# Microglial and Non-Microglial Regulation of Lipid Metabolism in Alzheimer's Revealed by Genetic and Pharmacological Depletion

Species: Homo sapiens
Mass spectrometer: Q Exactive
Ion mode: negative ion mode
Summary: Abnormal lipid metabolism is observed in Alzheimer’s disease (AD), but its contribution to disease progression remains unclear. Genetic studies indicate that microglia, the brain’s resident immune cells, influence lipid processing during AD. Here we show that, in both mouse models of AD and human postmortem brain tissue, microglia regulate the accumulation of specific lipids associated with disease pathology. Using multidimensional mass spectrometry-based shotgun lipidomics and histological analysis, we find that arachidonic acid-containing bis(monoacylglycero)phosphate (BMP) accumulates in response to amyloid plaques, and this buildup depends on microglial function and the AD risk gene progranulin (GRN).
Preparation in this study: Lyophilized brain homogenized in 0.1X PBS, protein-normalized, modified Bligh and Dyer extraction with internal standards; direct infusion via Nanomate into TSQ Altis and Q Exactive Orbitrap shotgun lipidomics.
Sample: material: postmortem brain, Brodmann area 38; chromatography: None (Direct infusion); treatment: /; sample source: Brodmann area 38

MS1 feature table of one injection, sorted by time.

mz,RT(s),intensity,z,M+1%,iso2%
626.522,181,4.5e4,-,-,-
593.231,181,4.4e4,-,-,-
678.467,181,4.0e4,-,-,-
608.279,181,3.8e4,-,-,-
594.957,181,5.3e4,-,-,-
573.324,181,5.1e4,-,-,-
788.574,182,8.0e4,-,-,-
988.835,182,4.8e4,-,-,-
826.671,182,4.2e4,-,-,-
670.953,182,3.0e4,-,-,-
976.921,182,5.2e4,-,-,-
916.492,182,4.3e4,-,-,-
984.818,182,3.9e4,-,-,-
753.556,183,6.0e4,-,-,-
615.253,184,7.4e4,-,-,-
821.547,184,5.0e4,-,-,-
922.650,184,4.7e4,-,-,-
851.555,184,7.3e4,-,-,-
796.509,184,6.8e4,-,-,-
828.569,184,6.5e4,-,-,-
682.440,184,6.1e4,-,-,-
750.476,184,5.6e4,-,-,-
592.561,184,5.2e4,-,-,-
759.494,184,4.7e4,-,-,-
561.374,184,4.6e4,-,-,-
794.943,184,4.6e4,-,-,-
770.563,184,4.2e4,-,-,-
849.634,184,4.2e4,-,-,-
756.511,184,4.1e4,-,-,-
683.465,184,3.9e4,-,-,-
674.479,185,6.8e4,-,-,-
563.518,185,5.8e4,-,-,-
574.309,185,5.3e4,-,-,-
586.346,185,4.9e4,-,-,-
723.490,185,4.9e4,-,-,-
597.469,185,4.7e4,-,-,-
781.511,185,7.1e4,-,-,-
880.506,185,6.7e4,-,-,-
802.509,185,6.3e4,-,-,-
774.997,185,4.8e4,-,-,-
906.513,185,4.6e4,-,-,-
588.488,188,7.0e4,-,-,-
846.542,188,6.5e4,-,-,-
994.935,188,6.2e4,-,-,-
566.518,188,6.2e4,-,-,-
957.781,188,5.9e4,-,-,-
678.467,188,5.9e4,-,-,-
843.509,188,5.8e4,-,-,-
919.666,188,5.7e4,-,-,-
583.467,188,5.3e4,-,-,-
592.261,188,5.3e4,-,-,-
580.860,188,5.2e4,-,-,-
670.455,188,4.7e4,-,-,-
560.471,188,4.5e4,-,-,-
824.570,188,7.4e4,-,-,-
723.510,188,6.7e4,-,-,-
651.401,188,5.8e4,-,-,-
843.530,188,5.5e4,-,-,-
958.913,188,5.2e4,-,-,-
573.324,188,4.6e4,-,-,-
620.860,188,4.6e4,-,-,-
599.523,188,4.5e4,-,-,-
773.989,188,4.4e4,-,-,-
698.966,189,7.7e4,-,-,-
752.548,189,7.7e4,-,-,-
768.540,189,7.0e4,-,-,-
609.944,189,6.4e4,-,-,-
879.493,189,5.3e4,-,-,-
976.921,189,4.8e4,-,-,-
759.494,189,6.5e4,-,-,-
581.509,189,5.1e4,-,-,-
808.562,189,3.9e4,-,-,-
570.336,190,6.1e4,-,-,-
930.626,190,7.2e4,-,-,-
773.486,190,5.4e4,-,-,-
768.950,190,5.4e4,-,-,-
637.475,190,5.3e4,-,-,-
623.461,190,5.0e4,-,-,-
817.528,190,4.6e4,-,-,-
919.829,190,4.4e4,-,-,-
847.637,191,7.7e4,-,-,-
872.833,191,7.5e4,-,-,-
583.452,191,7.4e4,-,-,-
872.530,191,7.1e4,-,-,-
915.580,191,7.1e4,-,-,-
596.385,191,7.0e4,-,-,-
840.525,191,6.3e4,-,-,-
908.529,191,6.2e4,-,-,-
732.475,191,6.1e4,-,-,-
604.358,191,5.9e4,-,-,-
934.933,191,5.7e4,-,-,-
710.945,191,5.2e4,-,-,-
794.942,191,4.9e4,-,-,-
692.937,191,4.4e4,-,-,-
664.342,191,3.8e4,-,-,-
676.943,192,7.7e4,-,-,-
770.499,192,5.5e4,-,-,-
721.515,192,4.9e4,-,-,-
736.387,192,4.2e4,-,-,-
729.009,192,6.8e4,-,-,-
